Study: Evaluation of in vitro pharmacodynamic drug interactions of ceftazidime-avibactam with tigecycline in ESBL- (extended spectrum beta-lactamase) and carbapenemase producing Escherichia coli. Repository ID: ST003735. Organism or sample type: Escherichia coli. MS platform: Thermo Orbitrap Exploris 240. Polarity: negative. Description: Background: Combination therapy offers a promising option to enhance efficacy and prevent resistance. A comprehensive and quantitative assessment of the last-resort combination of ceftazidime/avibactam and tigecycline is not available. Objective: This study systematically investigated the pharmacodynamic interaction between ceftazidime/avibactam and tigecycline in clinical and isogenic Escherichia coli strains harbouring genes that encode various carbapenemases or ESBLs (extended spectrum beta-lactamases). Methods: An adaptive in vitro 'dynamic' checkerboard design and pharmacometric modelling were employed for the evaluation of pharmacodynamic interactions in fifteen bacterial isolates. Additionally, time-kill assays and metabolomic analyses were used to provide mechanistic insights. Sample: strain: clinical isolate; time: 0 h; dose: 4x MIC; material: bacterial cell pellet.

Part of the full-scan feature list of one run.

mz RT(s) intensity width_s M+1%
156.9910 602 7.0e5 21 -
61.0182 604 2.0e6 3 -
141.0193 604 3.5e5 3 -
89.0245 604 3.2e5 3 -
242.0856 604 1.5e5 43 -
141.0407 604 9.6e4 5 -
108.0425 604 1.2e6 3 -
73.0296 605 3.6e5 8 -
108.0425 605 1.9e6 2 -
235.9738 606 1.3e5 138 -
89.0245 608 3.8e5 11 -
272.0487 608 1.1e5 9 -
291.1141 609 2.7e5 7 -
251.0774 609 1.8e5 6 12
239.0742 609 1.2e6 6 -
245.0600 609 7.4e5 23 -
354.0522 609 1.1e5 11 13
107.0392 609 1.1e5 7 -
159.0791 609 8.3e4 16 -
436.0552 609 8.3e4 11 -
61.0181 610 2.1e6 5 -
190.0457 610 1.0e6 10 2
166.0012 610 2.1e5 10 -
154.0624 610 1.5e5 18 -
377.0923 610 1.1e5 65 -
192.0169 610 8.7e4 6 -
278.0006 610 8.5e4 41 -
140.9941 612 8.0e4 9 -
61.0182 612 2.0e6 3 -
127.0014 613 8.6e5 3 -
266.0706 614 8.2e4 13 -
259.1301 614 1.3e5 6 11
127.0014 616 8.6e5 8 -
321.0497 617 1.6e5 8 12
250.9817 618 1.3e5 45 -
180.9237 618 8.8e4 70 -
61.0182 619 2.0e6 3 -
61.0181 620 2.0e6 3 -
132.8680 621 2.9e5 49 -
89.0245 622 3.4e5 12 -
237.0617 622 1.2e5 28 -
61.0181 624 1.9e6 2 -
73.0296 624 3.9e5 12 -
127.0014 624 7.9e5 4 -
156.9910 624 6.5e5 7 -
203.0233 625 1.1e5 95 -
73.0295 626 3.8e5 3 -
131.0351 626 1.1e5 6 8
127.0014 627 7.3e5 8 -
259.1300 629 1.3e5 6 13
61.0181 629 2.1e6 13 -
156.9910 630 6.5e5 13 -
256.1304 630 1.6e5 8 12
134.8650 631 1.6e5 89 -
73.0295 631 3.8e5 6 -
142.0205 632 4.4e5 4 -
155.0019 632 3.4e5 23 -
232.9248 632 1.1e5 91 -
61.0182 633 1.9e6 2 -
83.0251 634 3.4e5 5 -
158.9392 634 3.2e5 8 -
61.0181 635 2.0e6 3 -
160.0825 635 7.7e5 4 -
155.0019 635 3.3e5 3 -
116.9287 635 3.1e5 7 -
141.0206 635 9.2e4 16 -
83.0251 638 3.1e5 5 -
116.9287 639 3.1e5 6 -
73.0296 640 4.0e5 6 -
156.9910 642 6.1e5 4 -
155.0019 642 3.4e5 7 -
61.0181 645 2.0e6 9 -
127.0014 645 6.0e5 5 -
106.0412 645 1.2e5 2 -
179.0383 646 1.6e5 21 8
156.9910 647 6.1e5 36 -
160.0825 647 6.3e5 6 -
83.0251 649 3.3e5 10 -
134.8948 649 1.8e5 8 -
243.0277 650 2.6e5 8 6
61.0182 651 2.0e6 14 -
83.0252 652 3.2e5 6 -
127.0014 654 5.3e5 6 -
73.0296 654 4.0e5 10 -
65.0146 654 1.8e5 104 -
172.9581 655 2.6e5 24 -
410.5641 655 1.5e5 6 29
89.0245 656 3.3e5 18 -
278.0187 657 1.4e5 81 -
131.0351 658 4.0e5 14 7
245.1145 658 1.8e5 6 13
288.1203 659 2.2e5 7 11
134.8663 659 9.5e4 82 -
131.0351 660 4.5e5 18 -
134.8948 661 3.1e5 12 -
249.0552 661 6.5e5 7 9
271.0372 661 1.1e5 7 10
276.0233 663 3.4e5 82 -
61.0182 664 1.9e6 2 -
116.9726 665 1.0e5 6 -
